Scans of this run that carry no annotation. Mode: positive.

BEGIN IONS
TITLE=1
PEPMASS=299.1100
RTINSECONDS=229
299.110 100
255.095 17
173.134 14
268.170 13
169.924 11
277.095 10
202.180 10
206.065 9
145.068 8
233.970 8
113.095 8
262.187 8
105.032 8
110.103 8
208.073 8
210.955 7
275.078 7
131.085 7
231.052 7
259.090 7
276.099 7
147.117 7
250.115 7
125.060 6
173.093 6
205.025 6
283.088 6
123.079 6
END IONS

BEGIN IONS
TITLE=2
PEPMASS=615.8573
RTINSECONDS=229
615.853 100
288.934 45
613.883 39
133.087 38
460.867 34
245.937 30
614.330 30
89.060 30
373.712 28
125.992 28
131.055 28
175.091 26
467.717 25
225.932 25
199.109 23
353.210 23
189.020 22
309.134 22
383.007 22
479.256 22
271.933 22
309.953 22
607.837 22
100.039 21
206.965 21
361.101 21
495.713 21
179.090 20
END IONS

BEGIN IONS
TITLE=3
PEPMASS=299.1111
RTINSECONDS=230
299.109 100
199.057 18
127.075 11
217.125 11
95.051 9
242.145 9
216.119 9
115.058 8
137.055 8
116.997 8
297.133 8
145.105 7
297.175 7
111.117 7
271.114 7
77.006 7
105.032 7
115.117 7
223.148 7
233.021 7
296.889 7
97.065 6
297.205 6
172.952 6
187.089 6
241.040 6
297.234 6
111.079 6
END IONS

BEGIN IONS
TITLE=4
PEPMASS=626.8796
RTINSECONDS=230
624.033 100
623.033 55
89.060 18
289.942 18
542.008 17
245.937 16
287.958 14
247.934 13
625.332 13
393.972 12
457.993 12
623.983 12
332.952 10
243.155 10
323.180 9
213.912 8
331.961 8
625.029 8
213.086 8
477.985 8
226.170 7
246.937 7
133.082 7
341.199 7
624.700 7
559.013 7
168.002 7
333.958 6
END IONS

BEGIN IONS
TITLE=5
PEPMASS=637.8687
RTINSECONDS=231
637.863 100
133.085 50
268.143 43
161.085 42
89.057 38
145.106 35
635.897 31
177.111 29
406.991 29
635.385 29
205.102 27
576.603 27
349.153 26
489.262 25
386.231 25
592.920 24
158.074 24
243.154 24
377.989 24
236.135 23
341.159 23
202.100 22
146.106 22
410.234 22
572.301 22
613.381 22
615.569 22
378.948 20
END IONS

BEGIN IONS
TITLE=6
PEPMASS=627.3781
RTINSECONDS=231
624.033 100
625.037 33
625.329 19
623.977 14
395.975 12
332.712 11
415.984 11
542.009 11
177.110 10
578.567 10
590.504 10
202.099 9
543.020 8
127.037 7
225.967 7
579.243 7
607.038 7
243.152 7
265.946 7
434.192 7
463.260 7
491.518 7
205.055 7
297.932 7
624.346 7
245.942 7
314.939 7
355.287 7
END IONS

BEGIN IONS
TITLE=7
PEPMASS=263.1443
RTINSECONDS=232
200.099 100
201.097 27
158.054 24
209.104 20
255.097 13
116.008 12
168.058 12
124.004 10
173.007 9
261.128 8
85.063 7
158.206 7
230.097 6
149.050 6
191.076 6
81.069 6
125.012 6
196.947 6
189.056 5
139.015 5
140.041 5
127.095 5
243.096 5
132.964 5
101.007 5
131.065 5
156.076 5
157.047 5
END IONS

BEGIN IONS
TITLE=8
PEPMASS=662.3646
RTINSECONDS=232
662.364 100
659.883 36
660.394 18
659.845 17
543.315 16
651.866 15
177.111 14
171.102 12
336.219 12
133.086 11
231.131 11
515.543 10
161.085 9
278.870 9
455.229 9
124.078 9
252.164 9
607.331 9
174.004 9
281.118 9
566.168 9
570.197 9
650.543 9
655.367 9
237.050 9
448.212 9
465.219 9
493.902 9
END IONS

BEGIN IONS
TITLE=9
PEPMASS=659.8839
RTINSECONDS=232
657.403 100
89.061 87
659.882 84
657.911 45
584.443 43
133.089 41
264.091 36
564.774 35
570.462 35
480.169 30
258.934 29
440.188 29
640.382 29
146.042 28
210.117 28
221.043 28
545.640 28
623.016 28
637.388 26
649.890 26
497.292 25
553.138 25
131.066 24
207.113 24
319.157 24
536.181 24
205.143 23
282.815 23
END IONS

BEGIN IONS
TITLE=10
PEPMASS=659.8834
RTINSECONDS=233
659.889 100
89.057 65
221.136 62
657.408 51
265.163 46
527.149 45
102.068 44
192.037 44
307.228 40
325.913 40
489.102 39
210.118 38
651.411 37
309.195 36
133.081 34
186.122 34
539.832 34
604.738 34
569.337 33
651.875 33
313.139 32
656.857 32
273.038 31
350.126 31
626.217 31
654.471 30
242.003 29
87.044 28
END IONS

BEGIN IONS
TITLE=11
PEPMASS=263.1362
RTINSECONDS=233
200.100 100
116.006 16
167.059 15
201.098 12
125.009 11
209.102 9
158.052 6
133.011 5
191.099 5
200.230 4
149.024 3
230.101 3
193.099 3
222.096 3
228.088 3
149.054 3
202.098 3
168.060 3
124.006 3
129.109 2
183.136 2
221.112 2
231.096 2
81.066 2
200.045 2
116.983 2
127.074 2
183.075 2
END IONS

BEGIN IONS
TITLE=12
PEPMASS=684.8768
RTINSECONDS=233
684.882 100
681.906 19
545.967 15
167.085 14
647.865 13
682.890 13
383.216 12
137.060 11
333.914 11
166.080 11
305.971 11
682.390 11
671.755 11
683.224 11
419.198 10
551.065 10
602.290 10
630.360 10
249.149 10
312.677 10
615.794 10
681.790 10
579.313 9
176.135 9
363.207 9
378.823 9
676.391 9
273.166 9
END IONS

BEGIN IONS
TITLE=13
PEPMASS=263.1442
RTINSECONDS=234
200.100 100
209.105 10
167.056 10
201.100 9
263.147 9
125.010 8
168.983 8
158.055 7
158.202 6
116.007 6
202.095 6
221.107 5
191.098 5
210.111 5
136.008 5
200.254 4
107.092 4
132.964 4
152.997 4
261.124 4
143.935 4
230.102 4
149.044 3
127.075 3
133.008 3
159.821 3
101.060 3
160.997 3
END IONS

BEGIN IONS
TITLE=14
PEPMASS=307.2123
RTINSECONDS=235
171.013 100
307.211 96
223.119 35
239.113 33
155.019 32
137.008 23
153.005 20
121.013 15
172.012 10
240.114 8
156.018 4
173.010 4
189.023 4
152.984 3
224.120 3
154.003 3
221.105 3
241.117 2
118.998 2
157.021 2
139.023 2
95.020 2
289.202 2
290.206 2
92.060 2
134.050 2
226.107 2
95.073 1
END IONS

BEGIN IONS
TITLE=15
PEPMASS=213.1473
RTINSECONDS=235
213.147 100
195.140 16
83.089 13
118.137 12
161.157 11
195.045 11
99.081 10
133.010 10
200.101 10
158.052 9
197.970 9
163.118 9
84.082 8
132.965 8
210.962 8
141.126 8
151.111 8
123.071 7
202.968 7
209.104 7
172.959 6
188.969 6
116.969 6
153.128 5
182.942 5
127.040 5
END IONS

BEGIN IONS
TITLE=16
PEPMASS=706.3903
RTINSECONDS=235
706.389 100
703.919 24
704.411 19
669.862 11
307.128 10
155.090 10
663.426 9
496.311 9
89.058 8
641.353 7
133.079 7
266.100 7
534.162 7
664.599 7
689.307 7
283.094 7
401.127 7
325.195 7
327.160 7
644.010 7
702.910 7
657.332 7
704.547 7
622.440 6
162.136 6
516.196 6
602.022 6
665.108 6
END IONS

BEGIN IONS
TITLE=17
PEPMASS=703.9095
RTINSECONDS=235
702.353 100
168.111 90
429.243 74
225.109 72
515.143 62
675.603 62
577.116 59
269.152 57
80.056 56
186.999 56
311.052 56
701.436 54
164.056 52
318.211 52
86.094 49
161.082 49
331.699 49
358.973 49
403.059 49
136.996 48
315.180 48
338.992 48
701.925 46
89.060 44
223.963 44
610.311 44
702.059 44
177.121 43
END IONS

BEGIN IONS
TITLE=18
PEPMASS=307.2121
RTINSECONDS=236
307.212 100
171.014 68
223.118 30
155.020 23
239.112 20
153.004 13
121.013 13
172.015 10
137.008 10
224.120 6
240.113 6
189.022 4
139.022 4
157.019 3
305.149 3
154.002 3
289.192 2
225.120 2
139.003 2
291.198 2
173.031 2
95.087 2
257.126 1
173.011 1
156.021 1
110.917 1
203.910 1
242.996 1
END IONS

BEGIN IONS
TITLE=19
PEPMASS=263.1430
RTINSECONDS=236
200.099 100
201.100 28
263.144 19
167.056 16
158.050 15
255.092 12
209.104 9
191.097 8
125.013 7
131.082 6
150.973 5
124.004 5
241.099 5
149.051 4
134.974 4
229.105 4
230.092 4
118.001 4
156.180 4
200.796 4
196.926 3
133.006 3
140.995 3
122.983 3
185.120 3
148.042 3
190.958 3
105.070 3
END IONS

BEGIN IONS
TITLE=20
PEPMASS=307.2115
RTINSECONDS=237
307.212 100
171.014 90
223.117 29
155.019 23
239.114 20
153.002 19
137.009 18
172.016 12
121.014 10
224.123 6
173.014 4
138.009 4
305.157 4
154.005 3
240.112 3
225.120 3
157.022 3
139.024 2
189.028 2
221.102 2
156.023 2
289.198 2
255.088 2
156.997 1
241.128 1
155.980 1
219.084 1
245.103 1
END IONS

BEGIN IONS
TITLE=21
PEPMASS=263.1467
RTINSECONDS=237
200.098 100
167.060 17
116.004 17
125.011 12
158.053 12
263.144 9
201.097 7
171.017 5
191.810 4
159.056 3
215.190 3
228.989 3
241.102 3
117.006 3
133.005 3
196.182 3
185.983 3
152.999 2
162.002 2
175.064 2
168.062 2
209.110 2
221.083 2
237.084 2
97.994 2
108.001 2
202.094 2
245.135 2
END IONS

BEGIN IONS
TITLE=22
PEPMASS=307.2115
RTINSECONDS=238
307.211 100
171.013 58
223.118 22
239.113 16
155.019 15
153.005 11
137.008 8
224.118 6
172.013 5
121.013 3
154.001 3
221.097 3
240.117 2
189.027 2
225.116 2
157.014 2
305.166 2
118.998 2
138.014 2
223.071 1
289.200 1
173.010 1
188.997 1
273.186 1
285.095 1
278.903 1
265.077 1
81.071 1
END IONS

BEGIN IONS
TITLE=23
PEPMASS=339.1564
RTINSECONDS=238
339.157 100
268.159 9
281.156 9
196.099 8
291.119 8
181.073 8
320.137 7
159.081 7
238.906 7
155.055 7
85.029 6
255.959 6
81.072 6
211.156 6
253.098 6
207.054 6
180.024 6
211.132 6
298.079 6
251.158 6
179.110 5
210.072 5
181.045 5
229.126 5
305.177 5
337.092 5
205.089 5
321.223 5
END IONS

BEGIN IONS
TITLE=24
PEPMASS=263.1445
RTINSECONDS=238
200.100 100
158.053 31
263.147 18
201.099 14
209.110 13
116.007 12
191.098 11
167.060 10
125.010 9
124.004 6
168.985 4
186.997 4
143.098 4
199.955 4
183.200 4
195.096 4
207.124 3
106.998 3
149.039 3
126.007 3
212.107 3
221.097 3
251.094 3
139.082 3
162.006 3
230.093 3
146.008 3
176.114 3
END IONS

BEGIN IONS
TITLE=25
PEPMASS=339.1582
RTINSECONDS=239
339.156 100
337.103 10
259.120 9
337.240 6
87.045 6
100.995 6
337.199 5
265.155 5
136.976 5
257.160 5
177.090 5
97.071 4
193.084 4
231.133 4
200.102 4
250.125 4
256.156 4
163.150 4
173.971 4
115.056 4
125.069 4
267.187 4
187.029 4
162.061 4
319.184 4
181.087 3
222.181 3
255.104 3
END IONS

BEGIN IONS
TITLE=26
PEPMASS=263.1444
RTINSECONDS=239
200.100 100
125.010 30
263.142 20
116.005 18
158.053 17
124.006 16
209.102 15
201.100 14
191.091 12
167.058 11
115.000 8
171.019 8
133.003 8
186.997 8
210.102 7
81.068 7
253.111 7
261.138 7
117.995 6
168.984 6
150.051 6
159.054 5
214.995 5
155.107 5
193.956 5
213.983 4
253.076 4
107.002 4
END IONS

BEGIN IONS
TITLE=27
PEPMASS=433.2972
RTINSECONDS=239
433.297 100
229.001 50
213.006 46
197.012 28
247.015 27
214.986 26
214.012 21
216.999 16
267.088 16
231.010 14
248.011 13
164.984 12
198.984 12
179.000 12
232.992 10
194.998 9
285.098 9
229.999 8
210.991 8
183.991 7
268.092 7
185.996 7
198.013 7
421.055 7
154.083 7
182.907 7
215.027 7
301.104 7
END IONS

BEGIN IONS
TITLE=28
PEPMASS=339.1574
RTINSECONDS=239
339.155 100
337.223 10
270.055 9
81.073 8
321.177 8
192.113 7
258.925 7
320.898 7
337.054 7
265.102 7
149.038 6
237.076 6
259.972 6
225.108 6
267.927 6
321.859 6
323.074 6
164.083 6
239.981 6
240.984 6
261.093 6
316.010 6
140.072 6
177.086 6
301.083 6
81.034 5
134.925 5
165.058 5
END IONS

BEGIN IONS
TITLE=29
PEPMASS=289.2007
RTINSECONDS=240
171.014 100
223.119 36
155.020 32
153.004 24
239.113 21
137.009 17
121.014 11
172.015 11
156.019 5
224.117 5
189.024 4
139.024 4
173.012 4
240.111 3
190.022 3
154.004 2
173.032 2
157.033 2
225.110 2
138.008 2
170.954 2
265.079 2
205.105 2
257.112 2
289.202 2
241.132 1
242.966 1
157.001 1
END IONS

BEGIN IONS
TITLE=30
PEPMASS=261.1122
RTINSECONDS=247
158.987 100
200.848 100
107.090 97
210.919 97
95.087 92
153.061 92
191.062 92
194.171 92
85.030 81
170.081 81
109.102 78
188.053 78
231.122 76
125.016 70
239.057 70
175.084 68
173.118 62
189.164 62
239.089 62
102.947 59
193.044 59
111.076 57
116.966 57
174.051 57
160.964 54
226.189 54
203.181 51
245.140 51
END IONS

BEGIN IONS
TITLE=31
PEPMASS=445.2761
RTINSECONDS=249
445.274 100
166.043 11
136.027 10
207.055 10
229.063 10
243.746 9
91.056 9
114.922 9
171.045 9
443.184 8
443.295 8
95.088 8
195.079 8
275.223 8
95.018 8
108.044 8
443.233 8
255.093 8
93.070 7
184.882 7
323.209 7
329.133 7
442.331 7
135.114 7
151.036 7
151.077 7
179.063 7
335.220 7
END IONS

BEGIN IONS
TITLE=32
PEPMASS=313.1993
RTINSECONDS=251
313.197 100
221.103 14
311.145 14
277.216 13
311.220 12
273.059 11
272.167 11
172.029 10
108.845 10
223.111 10
259.209 10
109.030 9
302.941 9
227.091 9
151.070 9
182.059 9
149.022 8
295.244 8
279.190 8
165.161 8
171.061 8
117.069 7
141.059 7
194.088 7
231.095 7
279.229 7
217.100 7
242.733 7
END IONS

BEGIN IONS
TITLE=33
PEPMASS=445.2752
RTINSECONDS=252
445.281 100
383.174 9
333.194 8
387.737 7
113.062 7
405.164 7
139.074 7
94.005 6
167.071 6
237.166 6
176.133 6
123.017 6
231.045 6
245.109 6
258.068 6
333.148 6
443.278 6
228.082 6
227.071 5
344.207 5
201.053 5
320.196 5
400.215 5
437.212 5
245.055 5
297.153 5
379.120 5
443.163 5
END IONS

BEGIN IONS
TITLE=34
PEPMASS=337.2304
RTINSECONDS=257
337.232 100
335.223 46
121.100 17
204.097 15
335.179 15
85.063 14
152.081 14
189.014 13
197.015 12
296.193 12
109.100 11
147.061 11
178.118 11
124.955 11
219.212 11
177.007 10
202.080 10
243.202 10
193.089 10
301.182 10
207.035 9
175.098 9
314.927 9
335.144 9
261.126 9
321.139 9
169.098 8
215.088 8
END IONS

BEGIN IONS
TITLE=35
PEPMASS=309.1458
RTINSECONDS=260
309.147 100
307.187 13
165.130 13
291.189 12
151.111 11
307.219 9
171.014 8
210.159 8
155.112 8
168.139 7
205.113 7
151.036 7
155.032 7
149.022 7
83.052 6
185.191 6
173.133 6
231.137 6
191.146 6
215.144 6
239.117 6
305.147 6
125.017 6
163.077 6
241.109 6
108.050 5
155.068 5
191.020 5
END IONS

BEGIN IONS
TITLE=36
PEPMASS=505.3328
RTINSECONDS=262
505.332 100
503.278 20
184.076 15
418.042 15
501.313 14
188.105 14
187.143 12
85.065 12
408.088 12
351.685 12
226.044 11
473.217 11
476.063 11
136.062 10
415.174 10
339.004 10
414.280 10
162.081 9
215.072 9
293.190 9
315.182 9
342.682 9
425.200 9
449.202 9
490.319 9
327.076 9
145.103 9
393.163 9
END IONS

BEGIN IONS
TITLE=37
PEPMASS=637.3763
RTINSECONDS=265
637.374 100
192.114 12
557.260 12
203.003 12
372.055 11
634.391 11
81.071 11
169.129 11
220.815 11
279.161 11
159.071 10
188.972 10
481.952 10
353.963 10
87.045 10
391.101 10
193.095 9
337.035 9
352.207 9
361.020 9
633.362 9
313.110 9
339.011 9
323.185 9
593.304 9
338.183 8
317.153 8
411.002 8
END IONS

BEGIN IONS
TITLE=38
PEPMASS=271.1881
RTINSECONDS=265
271.187 100
253.182 13
261.130 7
123.121 7
144.056 7
183.105 7
184.071 7
255.158 7
159.112 7
209.094 7
77.006 7
98.930 7
191.023 7
209.195 6
170.101 6
235.164 5
126.025 5
141.130 5
154.093 5
155.973 5
178.980 4
219.180 4
228.092 4
161.135 4
252.234 4
246.934 4
END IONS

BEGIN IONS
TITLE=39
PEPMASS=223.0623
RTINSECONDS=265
223.066 100
205.192 35
109.100 31
199.031 25
198.105 23
149.133 22
207.141 22
200.106 20
194.010 19
179.067 18
145.044 17
117.069 16
201.864 16
199.099 16
107.001 14
128.031 14
125.961 13
207.043 13
213.075 13
217.058 13
125.136 12
202.181 12
211.011 12
181.075 12
75.105 11
150.139 11
190.020 11
81.068 11
END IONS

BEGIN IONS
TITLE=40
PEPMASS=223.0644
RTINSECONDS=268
223.066 100
209.018 50
205.196 50
207.037 40
221.055 40
156.980 38
106.073 34
125.964 34
179.991 34
137.966 33
107.083 32
145.025 32
200.089 31
192.027 30
193.101 30
221.150 30
200.986 28
207.963 27
119.051 26
147.075 26
174.104 25
178.120 24
191.006 24
197.094 23
155.974 22
113.058 21
205.154 21
135.080 19
END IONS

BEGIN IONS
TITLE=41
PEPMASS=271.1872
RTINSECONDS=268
271.187 100
145.025 9
124.092 8
109.105 7
148.124 7
167.072 7
230.154 6
249.101 6
252.235 5
253.182 5
256.175 5
159.081 5
218.054 5
95.084 5
237.171 5
239.160 5
140.113 5
159.943 5
99.039 5
121.066 5
91.056 4
97.966 4
127.107 4
207.959 3
248.246 3
END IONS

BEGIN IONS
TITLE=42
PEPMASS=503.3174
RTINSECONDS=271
503.318 100
297.123 7
284.971 6
234.942 5
411.026 5
500.258 5
264.176 5
182.087 5
199.103 5
292.990 5
501.209 5
496.757 5
262.051 4
267.159 4
315.124 4
321.168 4
435.015 4
501.303 4
144.119 4
285.081 4
429.219 4
443.176 4
233.173 4
501.397 4
115.075 4
141.014 4
384.207 4
441.247 4
END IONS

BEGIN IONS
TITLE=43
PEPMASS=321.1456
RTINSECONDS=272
321.147 100
199.171 10
319.229 10
211.166 7
183.112 7
219.116 7
245.146 7
263.201 7
299.017 7
145.075 6
285.003 6
295.041 6
240.169 6
263.127 6
282.174 6
286.808 6
159.116 6
176.028 6
176.055 6
183.083 6
221.081 6
243.159 6
247.084 6
282.063 6
159.080 5
166.126 5
231.118 5
135.079 5
END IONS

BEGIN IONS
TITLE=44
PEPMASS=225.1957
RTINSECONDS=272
225.198 100
100.114 12
151.113 8
221.141 8
117.071 7
85.066 7
165.125 6
146.960 5
94.072 5
201.003 4
217.107 4
223.018 3
END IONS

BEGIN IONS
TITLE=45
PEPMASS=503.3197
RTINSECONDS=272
503.318 100
501.243 8
154.938 6
434.763 6
116.081 6
287.163 6
361.179 6
490.438 6
173.078 5
221.110 5
237.167 5
410.048 5
500.307 5
345.185 5
185.005 5
269.001 5
169.085 5
270.108 5
302.033 5
139.074 5
144.052 4
155.142 4
238.114 4
362.226 4
465.426 4
477.984 4
145.103 4
289.140 4
END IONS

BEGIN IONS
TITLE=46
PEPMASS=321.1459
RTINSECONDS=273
321.145 100
193.119 5
319.146 5
319.222 5
120.961 5
125.023 5
159.053 4
91.052 4
319.175 4
227.097 4
238.109 4
249.150 4
171.084 4
205.100 4
277.132 4
191.030 3
232.078 3
241.192 3
303.164 3
319.387 3
84.086 3
175.030 3
178.080 3
215.161 3
275.107 3
279.131 3
180.067 3
211.098 3
END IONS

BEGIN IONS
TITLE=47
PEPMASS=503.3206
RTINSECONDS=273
503.319 100
89.062 15
390.248 14
374.084 12
117.070 11
118.092 10
257.111 9
144.072 9
175.074 9
194.081 9
267.084 9
387.246 9
481.954 9
501.315 8
210.984 8
239.065 8
422.656 8
443.175 8
159.093 8
221.061 8
231.090 8
155.083 7
260.165 7
441.366 7
179.070 7
369.214 7
280.935 6
101.048 6
END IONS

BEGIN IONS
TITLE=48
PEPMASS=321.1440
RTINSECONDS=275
261.094 100
291.209 96
183.125 92
319.186 87
301.054 85
319.224 72
209.115 70
231.126 64
291.137 64
195.016 62
306.915 62
319.154 62
145.115 60
173.094 60
238.013 57
279.231 55
137.094 51
149.039 49
233.011 47
252.204 47
276.122 47
107.007 43
303.928 40
189.046 36
END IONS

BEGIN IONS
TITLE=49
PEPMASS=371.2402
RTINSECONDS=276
371.241 100
369.231 33
281.251 15
149.053 12
275.210 12
329.038 12
160.965 11
171.016 11
125.021 11
147.003 10
147.121 10
138.985 10
225.079 10
235.127 9
329.195 9
267.118 9
181.077 9
120.978 9
256.039 9
101.976 8
153.051 8
221.112 8
295.163 8
109.025 8
207.134 8
236.128 8
253.061 8
281.164 8
END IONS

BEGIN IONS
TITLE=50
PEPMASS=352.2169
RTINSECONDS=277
265.176 100
192.118 67
331.307 56
337.222 52
145.103 44
211.129 39
352.217 39
149.053 36
181.082 36
89.016 35
316.940 34
320.100 34
335.222 34
350.200 34
81.035 33
126.026 33
348.011 32
128.042 31
235.116 31
249.144 31
329.725 31
274.062 30
178.199 30
223.095 30
207.050 28
163.073 27
246.054 27
93.031 26
END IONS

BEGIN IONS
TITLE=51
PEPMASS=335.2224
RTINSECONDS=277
335.220 100
333.211 45
333.176 19
184.076 17
125.021 13
139.117 12
280.239 11
310.895 11
277.013 11
306.709 11
191.010 11
199.129 10
249.136 10
81.067 10
273.100 10
169.104 9
172.121 9
277.168 9
227.203 9
262.038 9
117.071 8
129.072 8
145.094 8
183.137 8
321.071 8
95.045 8
157.009 8
223.177 8
END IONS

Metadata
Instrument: maXis
Study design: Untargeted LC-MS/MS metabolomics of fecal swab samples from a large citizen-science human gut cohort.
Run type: blank
Project: AmericanGut3K dataset
Tags: Fecal
